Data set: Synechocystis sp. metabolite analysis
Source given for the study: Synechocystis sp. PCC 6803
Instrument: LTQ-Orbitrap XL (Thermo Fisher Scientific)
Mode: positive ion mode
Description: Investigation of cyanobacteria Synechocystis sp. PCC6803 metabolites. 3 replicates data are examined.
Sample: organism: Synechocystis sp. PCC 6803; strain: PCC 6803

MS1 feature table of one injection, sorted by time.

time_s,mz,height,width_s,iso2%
2165,409.9989,3.3e4,48,-
2165,993.9751,3.3e4,76,-
2167,1197.9235,3.3e4,54,-
2172,1448.7841,7.0e4,24,-
2172,669.6309,5.9e4,18,-
2172,1105.8603,4.5e4,27,-
2172,931.3849,4.2e4,15,-
2172,1282.9753,4.1e4,22,-
2172,180.0926,3.7e4,37,-
2172,1336.8733,3.1e4,27,-
2174,1087.8787,9.0e4,46,-
2176,813.4200,5.5e4,96,-
2178,820.1520,1.7e5,87,-
2178,609.2403,4.9e4,69,-
2178,235.1869,4.4e4,20,-
2178,831.4028,3.4e4,9,-
2183,817.1594,4.1e4,53,-
2183,852.3897,3.8e4,6,-
2183,1239.5365,3.8e4,37,-
2183,591.6413,3.4e4,41,-
2185,811.4443,7.3e4,18,-
2189,819.9013,1.2e5,22,-
2189,574.3364,4.2e4,20,-
2189,309.9840,4.0e4,104,-
2189,664.6395,4.0e4,27,-
2189,758.0601,3.9e4,22,-
2189,312.0035,3.8e4,37,-
2189,587.9712,3.6e4,27,-
2189,915.8340,3.3e4,50,-
2192,415.9488,8.2e4,9,-
2192,810.3399,6.1e4,58,-
2192,881.8826,3.4e4,89,-
2196,1105.8609,3.6e4,20,-
2199,1215.8711,6.1e4,16,-
2199,583.6327,5.6e4,27,-
2199,1491.0421,4.3e4,14,-
2201,545.9437,6.3e4,36,-
2201,1447.1135,5.9e4,64,-
2201,801.9003,3.6e4,27,-
2201,571.8300,3.5e4,16,-
2201,915.1664,3.4e4,74,-
2203,820.4026,1.8e5,36,-
2203,1447.7825,1.7e5,34,-
2203,1118.1147,1.2e5,18,-
2203,839.4269,9.1e4,20,-
2203,563.3395,8.6e4,54,-
2203,839.3881,7.5e4,18,-
2203,810.4763,7.2e4,25,-
2203,878.9426,7.1e4,18,-
2203,612.8188,6.6e4,16,-
2203,810.8400,5.7e4,27,-
2203,1284.3124,5.3e4,11,-
2203,1163.5368,4.8e4,13,-
2203,580.9248,4.4e4,18,-
2203,939.8747,3.9e4,13,-
2203,1121.5359,3.3e4,63,-
2203,594.2947,3.2e4,29,-
2203,609.2184,3.2e4,32,-
2205,843.4539,2.4e5,109,-
2205,984.9699,1.8e5,71,-
2205,874.4440,1.7e5,31,-
2205,810.9533,1.6e5,31,-
2205,958.3905,1.5e5,73,-
2205,615.4037,1.4e5,44,-
2205,846.4347,1.4e5,71,-
2205,870.3894,1.3e5,56,-
2205,609.2591,1.3e5,31,-
2205,810.3643,1.1e5,25,-
2205,1283.9780,1.0e5,9,-
2205,878.3731,9.4e4,31,-
2205,890.9389,9.1e4,31,-
2205,549.2700,8.8e4,43,-
2205,1112.8747,8.8e4,18,-
2205,1620.4919,8.4e4,18,-
2205,1197.2558,8.4e4,27,-
2205,831.3355,8.3e4,38,-
2205,816.6581,8.1e4,18,-
2205,307.9926,6.9e4,49,-
2205,811.4579,6.9e4,61,-
2205,641.2703,6.8e4,60,-
2205,1120.8680,6.4e4,49,-
2205,1120.1989,6.4e4,11,-
2205,846.9361,6.2e4,20,-
2205,810.3506,6.1e4,67,-
2205,352.1240,5.9e4,13,-
2205,1164.5389,5.5e4,16,-
2205,802.9025,5.4e4,24,-
2205,881.3818,5.4e4,36,-
2205,309.9862,5.0e4,47,-
2205,753.0665,4.8e4,16,-
2205,1099.8695,4.7e4,43,-
2205,667.2392,4.5e4,36,-
2205,699.2266,4.5e4,18,-
2205,1100.2016,4.4e4,36,-
2205,1653.8147,4.1e4,36,-
2205,369.1306,4.1e4,27,-
2205,889.3638,3.9e4,18,-
2205,1092.5440,3.9e4,34,-
2205,552.8562,3.8e4,97,-
2205,810.3194,3.7e4,39,-
2205,810.5168,3.7e4,11,-
2205,376.0514,3.4e4,40,-
2205,893.9441,3.4e4,18,-
2205,1100.5344,3.3e4,22,-
2205,1117.0579,3.3e4,29,-
2205,670.2994,3.3e4,94,-
2205,1137.6945,3.2e4,36,-
2208,847.3766,1.7e5,91,-
2208,810.3820,1.5e5,49,-
2208,609.2996,1.2e5,56,-
2208,1448.4501,1.1e5,27,-
2208,1113.5434,1.0e5,38,-
2208,415.9500,8.8e4,20,-
2208,811.4497,7.4e4,40,-
2208,1225.5798,6.8e4,20,-
2208,307.9905,5.6e4,18,-
2208,378.0454,5.3e4,39,-
2208,664.3050,4.3e4,59,-
2208,540.6306,3.5e4,39,-
2208,866.3902,3.3e4,16,-
2208,608.2665,3.3e4,23,-
2208,986.3084,3.2e4,76,-
2214,1118.6163,7.1e4,71,-
2214,1087.6807,6.2e4,18,-
2214,1911.6037,5.7e4,27,-
2214,815.9069,5.1e4,11,-
2214,616.4071,5.0e4,38,-
2214,1123.7394,4.5e4,20,-
2214,742.6980,4.5e4,152,-
2214,1146.7535,3.8e4,15,-
2214,1113.6852,3.8e4,11,-
2216,562.3440,1.4e5,18,-
2216,1197.5898,5.8e4,51,-
2216,810.9845,5.1e4,40,-
2216,1126.1898,4.3e4,43,-
2216,1093.5331,4.3e4,17,-
2216,994.4760,3.5e4,51,-
2216,867.9379,3.2e4,9,-
2221,1121.1730,4.2e4,21,-
2221,1088.6836,3.6e4,31,-
2223,1121.2010,4.4e4,152,-
2223,758.0606,3.5e4,21,-
2223,564.6258,3.3e4,12,-
2223,241.9714,3.2e4,45,-
2225,609.2620,9.4e4,36,-
2235,1621.1588,1.2e5,9,-
2235,535.9391,1.1e5,11,-
2235,411.9536,1.0e5,9,-
2235,810.3651,7.6e4,40,-
2235,582.7990,6.4e4,13,-
2235,1120.5341,6.3e4,94,-
2235,810.4816,6.3e4,96,-
2235,809.9115,6.3e4,11,-
2235,1911.6036,5.6e4,17,-
2235,608.2736,5.3e4,47,-
2235,307.9866,5.1e4,11,-
2235,564.2911,5.0e4,31,-
2235,840.8887,4.5e4,26,-
2235,1913.1108,4.5e4,7,-
2235,412.2042,4.3e4,76,-
2235,519.7867,3.9e4,40,-
2235,867.4356,3.9e4,62,-
2235,491.2565,3.9e4,27,-
2235,343.9586,3.7e4,14,-
2235,1191.6654,3.5e4,13,-
2235,737.3839,3.3e4,27,-
2235,679.8175,3.3e4,34,-
2235,788.9105,3.2e4,20,-
2237,235.1749,4.8e4,22,-
2237,610.2594,3.8e4,81,-
2237,583.6328,3.2e4,15,-
2239,312.0034,4.4e4,51,-
2243,810.9925,4.1e4,40,-
2248,1290.9706,4.2e4,24,-
2252,310.0051,7.6e4,76,-
2252,309.9891,7.4e4,14,-
2252,554.5914,5.4e4,31,-
2254,810.4416,1.6e5,16,-
2254,816.4081,1.2e5,20,-
2254,810.8805,1.1e5,16,-
2254,563.3380,8.1e4,26,-
2254,810.4915,5.2e4,40,-
2254,811.4576,4.8e4,11,-
2254,1123.6185,4.7e4,112,-
2254,586.2987,4.3e4,31,-
2254,235.1859,4.1e4,67,-
2254,610.3024,3.4e4,11,-
2254,875.9469,3.2e4,13,-
2259,1196.5869,4.1e4,38,-
2259,1088.8802,3.4e4,27,-
2261,549.2701,5.9e4,49,-
2266,810.9783,3.6e4,29,-
2270,996.9564,4.1e4,53,-
2272,554.9260,3.4e4,56,-
2272,844.4031,3.2e4,68,-
2274,415.9499,7.7e4,14,-
2276,609.3131,4.4e4,18,-
2279,310.0046,1.2e5,18,-
2279,1004.4444,8.4e4,16,-
2279,235.1854,6.6e4,76,-
